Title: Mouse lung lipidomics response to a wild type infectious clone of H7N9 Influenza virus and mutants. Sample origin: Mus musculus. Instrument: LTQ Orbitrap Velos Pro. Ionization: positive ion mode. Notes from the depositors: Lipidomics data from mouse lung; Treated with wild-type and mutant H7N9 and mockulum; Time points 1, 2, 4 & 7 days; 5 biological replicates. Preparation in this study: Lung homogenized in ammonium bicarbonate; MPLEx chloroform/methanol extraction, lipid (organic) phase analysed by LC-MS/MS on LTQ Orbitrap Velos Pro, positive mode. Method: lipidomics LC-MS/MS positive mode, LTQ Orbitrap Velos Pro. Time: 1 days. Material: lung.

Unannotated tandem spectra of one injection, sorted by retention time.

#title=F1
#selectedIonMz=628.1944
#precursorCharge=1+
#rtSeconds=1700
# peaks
1) 207.0427 7
2) 222.9867 41
3) 240.8774 4
4) 297.0768 3
5) 341.2780 22
6) 342.4060 6
7) 355.0935 15
8) 371.0385 100
9) 389.0160 7
10) 445.0823 33
11) 565.6445 2
12) 593.0822 42
13) 609.5103 4
14) 610.7388 14
15) 611.5776 3
$$$$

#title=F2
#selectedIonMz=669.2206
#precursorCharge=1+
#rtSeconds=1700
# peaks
1) 195.0130 20
2) 291.2572 17
3) 446.8617 15
4) 449.4008 14
5) 484.3531 58
6) 520.4114 28
7) 526.6149 24
8) 541.3401 16
9) 571.3885 100
10) 597.9933 23
11) 606.4346 16
12) 608.9786 22
13) 609.6975 18
14) 611.3698 25
15) 613.3622 55
16) 633.3370 16
17) 650.6128 25
18) 651.6781 25
$$$$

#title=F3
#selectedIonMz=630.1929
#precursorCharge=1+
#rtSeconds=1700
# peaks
1) 223.0594 47
2) 224.0020 18
3) 225.0130 25
4) 298.9917 8
5) 355.1580 11
6) 356.0942 10
7) 357.0233 12
8) 371.0886 66
9) 372.1159 29
10) 373.0330 100
11) 389.1636 8
12) 445.1093 18
13) 446.0534 16
14) 447.1677 45
15) 594.2554 9
16) 595.2427 78
17) 612.4611 29
18) 613.2914 27
$$$$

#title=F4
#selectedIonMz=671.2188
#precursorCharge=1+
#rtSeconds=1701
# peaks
1) 139.0761 12
2) 345.9683 11
3) 385.3082 16
4) 413.2374 11
5) 441.2819 10
6) 449.1520 21
7) 505.8349 24
8) 523.5504 12
9) 541.3174 11
10) 550.6594 12
11) 572.5667 20
12) 573.5621 68
13) 608.5146 17
14) 611.4348 19
15) 641.4315 19
16) 652.5306 18
17) 653.5310 100
18) 654.4497 10
$$$$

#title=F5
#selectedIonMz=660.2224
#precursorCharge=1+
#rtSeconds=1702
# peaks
1) 208.9591 11
2) 222.9705 18
3) 224.0047 11
4) 225.0142 26
5) 355.0367 10
6) 356.0023 12
7) 357.0396 35
8) 357.9909 16
9) 359.0110 25
10) 371.0427 18
11) 372.1230 30
12) 373.0518 100
13) 374.0752 53
14) 375.0452 71
15) 447.1118 31
16) 448.0816 24
17) 449.1008 45
18) 597.2341 50
$$$$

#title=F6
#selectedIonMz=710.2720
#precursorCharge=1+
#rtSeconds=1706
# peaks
1) 355.1693 34
2) 371.1405 44
3) 445.2672 29
4) 536.9087 48
5) 593.2719 24
6) 604.4038 21
7) 606.4358 30
8) 612.5288 22
9) 623.4084 25
10) 625.6071 23
11) 634.3879 23
12) 647.5087 100
13) 652.5192 35
14) 661.1851 25
15) 665.4926 60
16) 666.6365 23
17) 682.5618 34
18) 692.4620 91
$$$$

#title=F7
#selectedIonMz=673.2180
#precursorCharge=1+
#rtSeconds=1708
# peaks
1) 333.1352 15
2) 365.0940 16
3) 451.1003 28
4) 543.3309 14
5) 574.6043 44
6) 575.5625 38
7) 609.4896 26
8) 610.3621 17
9) 613.5095 28
10) 615.0408 22
11) 627.4816 20
12) 628.3898 51
13) 637.3596 43
14) 638.4135 16
15) 654.6716 20
16) 655.5424 100
17) 656.5941 97
18) 664.7622 17
$$$$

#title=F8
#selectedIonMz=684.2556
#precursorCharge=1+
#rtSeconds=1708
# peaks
1) 149.0447 30
2) 207.0324 4
3) 221.0840 38
4) 223.0624 4
5) 225.0424 28
6) 239.0944 15
7) 266.9984 3
8) 281.0514 12
9) 285.0095 21
10) 299.0617 13
11) 341.0179 67
12) 355.0698 58
13) 359.0284 100
14) 390.6985 3
15) 400.9819 9
16) 418.9904 4
17) 429.0890 29
18) 475.0039 5
$$$$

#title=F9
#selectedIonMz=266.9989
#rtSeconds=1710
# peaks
1) 123.0802 1
2) 169.0846 1
3) 249.1833 1
4) 250.9680 2
5) 266.9992 100
$$$$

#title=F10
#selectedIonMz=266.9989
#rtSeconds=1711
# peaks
1) 123.0969 13
2) 153.0991 7
3) 155.0103 10
4) 165.1433 6
5) 169.1967 24
6) 185.1615 6
7) 191.1057 6
8) 192.9446 8
9) 203.2232 7
10) 209.1696 10
11) 211.2014 28
12) 221.2047 11
13) 225.2193 15
14) 231.2087 22
15) 235.1992 7
16) 239.2749 8
17) 249.2304 100
18) 250.2711 8
$$$$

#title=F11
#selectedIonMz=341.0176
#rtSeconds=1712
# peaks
1) 95.0535 29
2) 97.0807 33
3) 109.0731 31
4) 111.1505 21
5) 122.9998 17
6) 125.1201 11
7) 137.1213 9
8) 179.1295 9
9) 267.1470 55
10) 281.1179 23
11) 285.2751 100
12) 295.1904 10
13) 299.2206 12
14) 305.1685 11
15) 322.3101 11
16) 323.2773 40
17) 324.9096 46
18) 325.9102 26
$$$$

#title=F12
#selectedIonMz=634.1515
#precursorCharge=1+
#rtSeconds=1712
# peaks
1) 616.5577 100
2) 617.5142 90
$$$$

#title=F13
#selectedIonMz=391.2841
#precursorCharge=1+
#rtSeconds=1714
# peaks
1) 71.1050 14
2) 85.1199 2
3) 113.0836 47
4) 141.1436 3
5) 148.9660 100
6) 166.9816 23
7) 233.0991 5
8) 251.1404 4
9) 260.9726 31
10) 279.1466 100
11) 289.2880 2
12) 373.3011 5
$$$$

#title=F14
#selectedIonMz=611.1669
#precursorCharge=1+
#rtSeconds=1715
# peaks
1) 149.0446 19
2) 221.0841 38
3) 222.0840 10
4) 223.0809 13
5) 239.0950 16
6) 241.0904 8
7) 281.0497 12
8) 283.0479 12
9) 285.0092 24
10) 286.0104 11
11) 287.0074 17
12) 299.0618 21
13) 301.0593 13
14) 355.0692 56
15) 356.0704 41
16) 357.0674 100
17) 402.9826 15
18) 417.0347 12
$$$$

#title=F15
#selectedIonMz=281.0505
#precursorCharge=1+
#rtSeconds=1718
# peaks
1) 123.1512 6
2) 183.1555 6
3) 195.1724 5
4) 205.0751 7
5) 207.1895 8
6) 211.1524 5
7) 221.1208 10
8) 222.0387 5
9) 223.0777 17
10) 225.0913 5
11) 235.1703 21
12) 236.2031 4
13) 239.0418 35
14) 245.1811 13
15) 249.0583 5
16) 253.2208 5
17) 263.1484 100
18) 264.1435 8
$$$$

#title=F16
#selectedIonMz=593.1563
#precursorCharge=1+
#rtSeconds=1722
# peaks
1) 195.0109 46
2) 342.2669 13
3) 355.0432 87
4) 399.7340 13
5) 407.3499 21
6) 450.4822 12
7) 493.3608 13
8) 505.0058 16
9) 519.4380 12
10) 531.4862 12
11) 533.0774 39
12) 535.3072 19
13) 547.5250 27
14) 548.4310 43
15) 574.4791 30
16) 575.4541 100
17) 577.1381 21
18) 585.0189 29
$$$$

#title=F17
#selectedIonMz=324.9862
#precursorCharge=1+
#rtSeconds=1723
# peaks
1) 123.1162 14
2) 137.0977 5
3) 193.1777 10
4) 213.1106 7
5) 265.3187 11
6) 267.2705 8
7) 268.2114 8
8) 269.2384 5
9) 279.3092 7
10) 280.2000 11
11) 281.2715 11
12) 283.0696 8
13) 284.1537 5
14) 289.2827 15
15) 297.1988 6
16) 306.1633 17
17) 307.2329 100
18) 308.2413 11
$$$$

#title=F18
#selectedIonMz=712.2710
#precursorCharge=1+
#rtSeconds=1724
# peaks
1) 221.1050 17
2) 311.3324 15
3) 355.2053 17
4) 527.4138 23
5) 564.8915 13
6) 571.4919 18
7) 595.4338 26
8) 614.5518 19
9) 617.3368 14
10) 625.3645 24
11) 631.5413 22
12) 649.4469 30
13) 653.0754 13
14) 654.1071 32
15) 676.5836 14
16) 684.4547 21
17) 694.4674 100
18) 695.5072 23
$$$$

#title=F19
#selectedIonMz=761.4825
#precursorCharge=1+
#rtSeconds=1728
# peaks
1) 184.0258 20
2) 185.0041 3
3) 203.1471 6
4) 219.0934 100
5) 281.0684 3
6) 282.0932 3
7) 283.0724 3
8) 505.1860 3
9) 506.0389 4
10) 520.2211 3
11) 575.8596 5
12) 576.4728 12
13) 632.3782 8
14) 687.8164 5
15) 688.5156 15
16) 703.5768 4
17) 743.7714 13
18) 744.5468 22
$$$$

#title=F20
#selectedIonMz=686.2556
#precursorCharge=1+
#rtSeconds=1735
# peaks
1) 281.0480 8
2) 341.0445 8
3) 342.0956 6
4) 342.9986 12
5) 355.0428 28
6) 356.0892 11
7) 357.0692 8
8) 371.1393 13
9) 429.1128 56
10) 430.0724 39
11) 431.0515 100
12) 447.3065 6
13) 545.5618 9
14) 605.3611 6
15) 641.5129 6
16) 667.9006 9
17) 668.5652 22
18) 669.4086 17
$$$$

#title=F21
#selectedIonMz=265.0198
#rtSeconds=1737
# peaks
1) 127.1212 3
2) 133.1520 4
3) 135.1133 6
4) 139.1766 3
5) 149.1684 13
6) 151.0898 4
7) 193.1778 6
8) 195.1342 5
9) 201.1518 4
10) 203.0695 4
11) 205.1741 14
12) 207.0952 13
13) 219.1799 11
14) 221.1208 8
15) 223.2003 10
16) 230.1571 5
17) 246.2997 3
18) 247.2410 100
$$$$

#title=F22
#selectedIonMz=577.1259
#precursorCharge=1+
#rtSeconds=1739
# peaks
1) 221.0798 52
2) 265.2161 50
3) 313.3345 28
4) 355.1151 100
5) 372.2792 19
6) 457.3547 25
7) 483.3517 22
8) 489.1526 38
9) 501.2929 21
10) 517.3723 48
11) 519.4272 54
12) 521.3417 22
13) 541.5271 22
14) 542.5304 20
15) 558.5587 45
16) 559.4573 94
17) 560.3885 44
18) 568.9401 21
$$$$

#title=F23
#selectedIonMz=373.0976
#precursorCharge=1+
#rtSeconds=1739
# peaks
1) 103.9705 4
2) 107.0508 3
3) 116.9680 5
4) 130.1077 4
5) 151.8952 3
6) 156.0674 3
7) 196.0397 6
8) 197.0419 4
9) 225.8967 4
10) 247.8585 3
11) 268.9957 17
12) 283.2643 9
13) 285.0092 22
14) 286.0099 19
15) 287.0065 100
16) 301.0577 6
17) 351.2441 3
18) 357.0671 60
$$$$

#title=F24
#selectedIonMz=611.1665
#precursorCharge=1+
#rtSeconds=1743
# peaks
1) 149.0448 19
2) 150.0432 5
3) 221.0840 32
4) 222.0842 14
5) 239.0942 15
6) 240.0946 7
7) 281.0513 11
8) 282.0507 11
9) 285.0094 33
10) 286.0096 20
11) 299.0622 15
12) 300.0619 15
13) 355.0695 75
14) 356.0705 100
15) 400.9861 6
16) 401.9850 15
17) 416.0371 10
18) 419.9965 7
$$$$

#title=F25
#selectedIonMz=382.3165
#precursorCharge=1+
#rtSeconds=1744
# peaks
1) 103.0754 100
2) 112.8685 3
3) 119.0702 4
4) 156.9828 3
5) 185.0671 4
6) 186.7739 3
7) 336.3314 4
8) 339.3464 9
$$$$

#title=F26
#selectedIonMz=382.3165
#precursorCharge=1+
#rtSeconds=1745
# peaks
1) 103.0091 100
2) 174.9971 55
3) 319.2779 2
4) 322.2317 4
5) 337.2563 28
6) 338.2951 3
7) 346.2381 6
8) 347.2907 2
9) 364.3367 17
10) 365.2403 7
$$$$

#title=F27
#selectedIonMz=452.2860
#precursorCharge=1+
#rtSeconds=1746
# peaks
1) 151.1041 12
2) 157.1009 3
3) 258.2717 2
4) 279.1862 4
5) 282.1711 3
6) 317.2085 3
7) 348.1856 2
8) 364.3676 3
9) 389.3250 13
10) 392.4734 7
11) 393.7944 6
12) 407.2572 100
13) 408.6637 3
14) 417.4856 4
15) 421.2332 3
16) 433.2667 4
17) 434.4376 36
18) 435.3492 17
$$$$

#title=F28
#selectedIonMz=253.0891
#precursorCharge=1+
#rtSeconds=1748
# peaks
1) 123.0768 4
2) 137.0721 3
3) 139.1328 4
4) 151.1608 5
5) 155.1057 5
6) 169.0454 7
7) 175.0916 5
8) 177.0386 4
9) 179.0895 3
10) 192.0773 3
11) 193.0285 12
12) 194.9949 46
13) 196.0527 5
14) 207.1477 10
15) 211.0482 100
16) 217.1170 17
17) 225.2275 5
18) 235.2139 81
$$$$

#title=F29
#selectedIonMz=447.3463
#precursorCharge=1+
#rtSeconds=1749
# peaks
1) 99.0508 14
2) 141.0322 56
3) 148.9633 6
4) 166.9178 6
5) 279.2255 3
6) 287.8608 4
7) 289.0983 78
8) 307.2208 25
9) 335.2148 12
10) 343.0865 4
11) 384.3670 6
12) 387.2841 4
13) 389.2641 4
14) 402.3553 7
15) 403.2248 3
16) 429.3061 21
17) 430.4768 11
18) 431.1914 100
$$$$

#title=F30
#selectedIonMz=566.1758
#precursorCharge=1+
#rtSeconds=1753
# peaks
1) 223.0644 10
2) 253.1853 3
3) 281.0667 27
4) 297.0608 25
5) 298.9351 26
6) 372.1156 10
7) 460.4019 4
8) 461.1385 20
9) 478.0276 3
10) 503.2768 15
11) 508.5380 4
12) 510.7544 3
13) 519.2987 3
14) 521.0668 100
15) 522.1005 3
16) 547.4714 5
17) 548.4443 19
18) 549.4519 8
$$$$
